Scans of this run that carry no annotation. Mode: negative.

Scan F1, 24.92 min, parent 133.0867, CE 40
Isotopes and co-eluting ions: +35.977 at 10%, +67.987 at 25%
VERY STRONG [> 60 %]: 57.2084	57.9889	59.8951	77.4254	84.6761	85.7401	86.1462

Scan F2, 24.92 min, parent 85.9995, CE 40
VERY STRONG [> 60 %]: 85.9995 | MEDIUM [5–25 %]: 55.3702	67.5963

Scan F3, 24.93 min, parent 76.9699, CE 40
VERY STRONG [> 60 %]: 76.9700 | WEAK [≤ 5 %]: 58.0418	59.9670	59.9850	61.9638

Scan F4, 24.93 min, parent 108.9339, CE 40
VERY STRONG [> 60 %]: 90.9232 | STRONG [25–60 %]: 51.1889	58.2098	58.6640	66.2331	75.2405

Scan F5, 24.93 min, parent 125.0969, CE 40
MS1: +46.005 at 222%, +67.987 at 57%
VERY STRONG [> 60 %]: 60.8994	77.6213	125.0972

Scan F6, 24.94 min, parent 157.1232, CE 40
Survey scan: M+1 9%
VERY STRONG [> 60 %]: 75.3546	84.4065	85.3621	153.1966	155.1979

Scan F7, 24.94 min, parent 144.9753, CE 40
VERY STRONG [> 60 %]: 63.7062	115.8874

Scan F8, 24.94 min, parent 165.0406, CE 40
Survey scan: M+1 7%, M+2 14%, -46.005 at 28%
VERY STRONG [> 60 %]: 149.0094 | MEDIUM [5–25 %]: 74.9906	121.0294	165.0410

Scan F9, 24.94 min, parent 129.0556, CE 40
VERY STRONG [> 60 %]: 60.8447	61.4075	74.8467	85.0865	122.7072	125.3181

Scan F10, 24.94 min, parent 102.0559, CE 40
VERY STRONG [> 60 %]: 61.9882	73.0294	102.0559 | STRONG [25–60 %]: 92.9137

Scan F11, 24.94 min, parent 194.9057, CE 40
VERY STRONG [> 60 %]: 177.8949	181.0016 | STRONG [25–60 %]: 135.0087 | MEDIUM [5–25 %]: 107.0137	117.9287	153.0191	160.8923	178.9030 | WEAK [≤ 5 %]: 125.0243

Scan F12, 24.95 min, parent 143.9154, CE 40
VERY STRONG [> 60 %]: 61.9258	99.9258

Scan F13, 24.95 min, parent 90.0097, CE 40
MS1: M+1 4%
VERY STRONG [> 60 %]: 90.0096 | WEAK [≤ 5 %]: 51.4450	53.9194	55.1517

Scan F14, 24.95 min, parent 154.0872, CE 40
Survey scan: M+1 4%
VERY STRONG [> 60 %]: 127.0260	154.0873 | STRONG [25–60 %]: 85.0043 | MEDIUM [5–25 %]: 61.9882	66.0099	66.0347	102.0311	127.0770

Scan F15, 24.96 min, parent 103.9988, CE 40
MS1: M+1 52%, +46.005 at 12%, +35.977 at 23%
VERY STRONG [> 60 %]: 51.5711	62.3278	64.3828	92.1808

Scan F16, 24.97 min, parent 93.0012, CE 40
VERY STRONG [> 60 %]: 65.0395 | STRONG [25–60 %]: 74.9906	76.9876 | MEDIUM [5–25 %]: 73.0114

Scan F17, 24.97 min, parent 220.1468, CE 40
VERY STRONG [> 60 %]: 220.1469 | STRONG [25–60 %]: 205.1234 | MEDIUM [5–25 %]: 148.0531

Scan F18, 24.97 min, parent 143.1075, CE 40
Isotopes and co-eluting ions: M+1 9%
VERY STRONG [> 60 %]: 50.7505	63.6623	64.6212	73.4752	79.1313	109.2870

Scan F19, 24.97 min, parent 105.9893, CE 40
VERY STRONG [> 60 %]: 59.9962 | STRONG [25–60 %]: 78.9590 | MEDIUM [5–25 %]: 70.8950	73.3544

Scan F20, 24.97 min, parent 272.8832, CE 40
VERY STRONG [> 60 %]: 116.9284 | STRONG [25–60 %]: 272.8829 | MEDIUM [5–25 %]: 61.9881

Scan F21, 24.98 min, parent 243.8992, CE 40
VERY STRONG [> 60 %]: 61.9882 | STRONG [25–60 %]: 243.8991 | MEDIUM [5–25 %]: 93.0340	138.0195	197.9065 | WEAK [≤ 5 %]: 209.8072

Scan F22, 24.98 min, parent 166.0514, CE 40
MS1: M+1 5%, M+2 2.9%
VERY STRONG [> 60 %]: 166.0542 | STRONG [25–60 %]: 79.9573 | WEAK [≤ 5 %]: 80.9651

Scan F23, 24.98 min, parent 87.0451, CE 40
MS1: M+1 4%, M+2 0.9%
VERY STRONG [> 60 %]: 87.0451 | WEAK [≤ 5 %]: 55.8920	75.0535

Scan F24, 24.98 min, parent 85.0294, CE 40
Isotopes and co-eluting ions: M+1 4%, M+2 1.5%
VERY STRONG [> 60 %]: 85.0292 | MEDIUM [5–25 %]: 51.6090

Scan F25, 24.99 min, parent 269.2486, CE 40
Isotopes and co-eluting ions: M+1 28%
VERY STRONG [> 60 %]: 269.2484 | WEAK [≤ 5 %]: 99.9256	259.9982

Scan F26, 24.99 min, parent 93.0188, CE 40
VERY STRONG [> 60 %]: 65.0396	74.9906 | STRONG [25–60 %]: 73.0114	76.9874

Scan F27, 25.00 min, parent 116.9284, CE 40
VERY STRONG [> 60 %]: 100.9258 | MEDIUM [5–25 %]: 63.2262

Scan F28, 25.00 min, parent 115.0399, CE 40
VERY STRONG [> 60 %]: 97.9309 | STRONG [25–60 %]: 75.9381

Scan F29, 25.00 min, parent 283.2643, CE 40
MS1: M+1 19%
VERY STRONG [> 60 %]: 61.9881 | STRONG [25–60 %]: 60.0814	102.2156

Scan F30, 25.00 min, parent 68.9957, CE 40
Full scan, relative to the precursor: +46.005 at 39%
VERY STRONG [> 60 %]: 68.9957 | WEAK [≤ 5 %]: 61.0239

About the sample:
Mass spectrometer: Thermo Q Exactive HF-X Orbitrap
Study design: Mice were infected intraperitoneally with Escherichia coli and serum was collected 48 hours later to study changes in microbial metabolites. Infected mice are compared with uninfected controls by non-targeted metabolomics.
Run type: pooled QC
Method: negative ion data-dependent MS/MS
Sample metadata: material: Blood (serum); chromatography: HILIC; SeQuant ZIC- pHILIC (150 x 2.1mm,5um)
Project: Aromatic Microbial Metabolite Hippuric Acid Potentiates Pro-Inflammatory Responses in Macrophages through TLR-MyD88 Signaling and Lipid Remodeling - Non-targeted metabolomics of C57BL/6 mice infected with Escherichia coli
